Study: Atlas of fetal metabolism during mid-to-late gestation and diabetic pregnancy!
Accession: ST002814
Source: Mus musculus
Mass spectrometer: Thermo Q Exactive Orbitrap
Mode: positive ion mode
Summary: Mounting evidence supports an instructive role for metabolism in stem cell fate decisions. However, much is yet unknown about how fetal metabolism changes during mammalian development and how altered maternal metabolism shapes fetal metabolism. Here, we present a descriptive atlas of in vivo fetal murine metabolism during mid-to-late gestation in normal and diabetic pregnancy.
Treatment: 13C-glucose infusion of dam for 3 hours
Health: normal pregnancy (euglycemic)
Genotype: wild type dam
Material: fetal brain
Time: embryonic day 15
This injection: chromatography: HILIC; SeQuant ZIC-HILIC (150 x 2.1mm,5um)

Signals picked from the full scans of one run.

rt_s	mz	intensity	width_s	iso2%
497	308.063	4.3e4	15	-
497	275.051	3.7e4	12	-
497	270.099	3.3e4	12	-
497	262.003	3.0e4	19	-
500	190.047	2.2e5	19	-
500	431.071	1.6e5	19	-
500	282.117	1.5e5	18	-
500	159.112	8.5e4	47	-
500	164.055	6.5e4	19	-
500	359.095	5.8e4	16	-
500	161.091	4.5e4	19	-
500	310.112	3.4e4	13	-
500	111.055	3.3e4	47	-
500	414.161	1.9e4	13	-
503	190.107	2.0e5	354	-
503	212.126	1.9e5	47	-
503	205.081	1.7e5	19	-
503	360.149	8.0e4	52	-
503	508.107	7.5e4	19	-
503	384.055	7.1e4	13	-
503	340.026	7.0e4	25	-
503	347.024	4.8e4	16	-
503	156.097	4.2e4	34	-
503	791.150	2.7e4	13	-
503	329.055	2.4e4	13	-
503	332.155	2.4e4	13	-
503	732.550	2.0e4	57	-
503	401.246	1.9e4	131	-
506	260.052	1.3e5	22	-
506	234.024	1.3e5	19	-
506	819.121	1.0e5	16	-
506	322.036	1.0e5	25	-
506	536.077	8.6e4	13	-
506	630.069	7.6e4	16	-
506	213.039	7.6e4	19	-
506	212.052	5.5e4	57	-
506	172.071	5.5e4	19	-
506	216.013	4.8e4	13	-
506	328.052	4.4e4	16	-
506	300.037	3.6e4	28	-
506	442.183	3.4e4	13	-
506	317.064	3.3e4	22	-
506	204.122	2.8e4	22	-
506	330.058	2.8e4	16	-
506	166.107	2.5e4	134	-
506	282.027	1.8e4	13	-
506	345.079	1.7e4	13	-
506	150.075	1.4e4	19	-
506	100.112	1.3e4	22	-
509	639.070	1.6e5	13	-
509	248.075	1.5e5	19	-
509	611.097	1.2e5	19	38
509	615.152	8.9e4	19	-
509	450.017	8.6e4	16	-
509	614.106	7.6e4	19	-
509	230.139	6.6e4	146	-
509	290.019	6.5e4	16	-
509	250.082	6.1e4	16	-
509	249.079	5.5e4	16	-
509	433.052	5.2e4	19	-
509	855.063	4.7e4	13	-
509	628.123	4.6e4	19	-
509	138.055	4.3e4	22	-
509	255.063	4.2e4	16	-
509	422.034	3.9e4	16	-
509	168.028	3.5e4	16	-
509	631.133	3.5e4	22	-
509	630.129	3.1e4	13	-
509	347.166	2.8e4	19	-
509	365.104	2.6e4	19	-
509	450.003	2.4e4	16	-
509	101.071	2.2e4	185	-
509	405.008	2.1e4	16	-
509	506.012	2.0e4	16	-
509	343.122	1.9e4	19	-
509	213.015	1.8e4	60	-
509	115.070	1.2e4	35	-
512	213.094	1.0e5	72	-
512	491.031	8.7e4	22	-
512	431.045	8.7e4	22	-
512	466.060	6.5e4	16	-
512	180.086	4.8e4	22	-
512	375.043	4.4e4	13	-
512	432.048	4.4e4	19	-
512	257.041	2.7e4	13	-
512	468.014	2.3e4	19	-
512	168.065	2.0e4	44	-
512	189.113	1.8e4	118	-
515	212.061	2.1e5	114	-
515	146.027	1.8e5	25	-
515	749.105	1.2e5	19	14
515	494.079	9.9e4	16	-
515	142.019	7.9e4	15	-
515	156.055	7.4e4	25	-
515	148.033	6.9e4	25	-
515	890.124	6.4e4	12	-
515	214.014	3.7e4	28	-
515	235.117	3.5e4	586	-
515	591.036	3.0e4	16	-
515	422.223	2.4e4	13	-
515	262.068	2.2e4	19	-
515	157.097	2.2e4	134	-
515	193.032	2.0e4	22	-
515	166.086	1.8e4	118	-
515	192.102	1.4e4	16	-
518	241.048	2.2e5	19	-
518	142.007	1.9e5	12	-
518	710.072	1.6e5	15	-
518	235.092	1.5e5	25	-
518	262.102	1.3e5	29	-
518	142.070	1.2e5	28	-
518	851.090	7.5e4	12	-
518	142.048	7.0e4	19	-
518	156.082	4.2e4	19	-
518	245.041	4.2e4	19	-
518	635.098	3.8e4	12	-
518	382.133	3.7e4	22	-
518	171.088	2.7e4	73	-
518	559.156	2.3e4	51	-
518	385.058	1.8e4	25	-
518	185.990	1.5e4	12	-
522	157.074	7.7e4	50	-
522	143.023	7.0e4	22	-
522	466.019	6.8e4	16	-
522	587.065	5.7e4	13	-
522	469.104	5.4e4	19	-
522	283.281	3.3e4	115	-
522	261.119	2.9e4	22	-
522	217.081	2.4e4	35	-
522	423.181	2.2e4	47	-
522	262.025	2.1e4	16	-
522	146.165	2.1e4	15	-
522	432.236	1.8e4	118	-
522	166.097	1.5e4	124	-
525	305.026	1.9e5	22	-
525	141.982	1.9e5	16	-
525	706.100	1.7e5	16	-
525	220.003	1.5e5	22	-
525	446.045	1.1e5	19	-
525	319.160	9.4e4	16	-
525	343.011	8.6e4	16	-
525	142.031	7.7e4	28	-
525	156.025	6.9e4	47	-
525	250.050	6.2e4	41	-
525	494.131	4.7e4	19	-
525	154.044	4.0e4	798	-
525	382.199	3.3e4	32	-
525	304.160	3.2e4	16	-
525	232.140	3.1e4	13	-
525	246.048	2.4e4	16	-
525	205.022	2.4e4	16	-
525	431.090	2.0e4	16	-
528	142.043	1.5e5	16	-
528	276.154	1.5e5	16	-
528	349.053	1.5e5	19	-
528	223.074	1.4e5	25	-
528	142.072	8.9e4	13	-
528	221.076	7.5e4	25	-
528	490.071	3.4e4	16	-
528	305.108	3.2e4	19	-
528	156.129	3.2e4	41	-
528	327.007	3.0e4	128	-
528	142.003	2.8e4	13	-
528	137.045	2.8e4	19	-
528	179.982	2.8e4	35	-
528	142.037	2.8e4	22	-
528	156.102	2.6e4	75	-
528	606.094	1.3e4	13	-
528	139.050	1.3e4	229	-
528	335.063	1.2e4	13	-
531	663.058	8.2e4	13	-
531	142.021	6.6e4	16	-
531	205.034	5.5e4	38	-
531	228.061	4.2e4	19	-
531	545.985	3.0e4	16	-
531	142.014	2.2e4	25	-
531	380.157	1.8e4	22	-
534	335.072	1.1e5	22	-
534	212.057	1.0e5	32	-
534	639.122	6.4e4	19	-
534	465.076	6.3e4	19	-
534	422.977	4.5e4	13	-
534	212.065	4.2e4	19	-
534	617.947	4.1e4	41	-
534	403.003	3.9e4	13	-
534	476.091	3.0e4	13	-
534	380.190	2.8e4	356	-
534	136.096	2.0e4	22	-
537	248.075	1.2e5	19	-
537	379.935	5.7e4	22	-
537	233.112	5.5e4	22	-
537	502.942	5.3e4	16	-
537	299.969	4.4e4	25	-
537	248.086	4.2e4	25	-
537	294.081	3.7e4	25	-
537	203.006	3.6e4	22	-
537	219.060	2.2e4	16	-
537	186.160	2.0e4	29	-
537	401.917	1.9e4	32	-
537	310.085	1.8e4	95	-
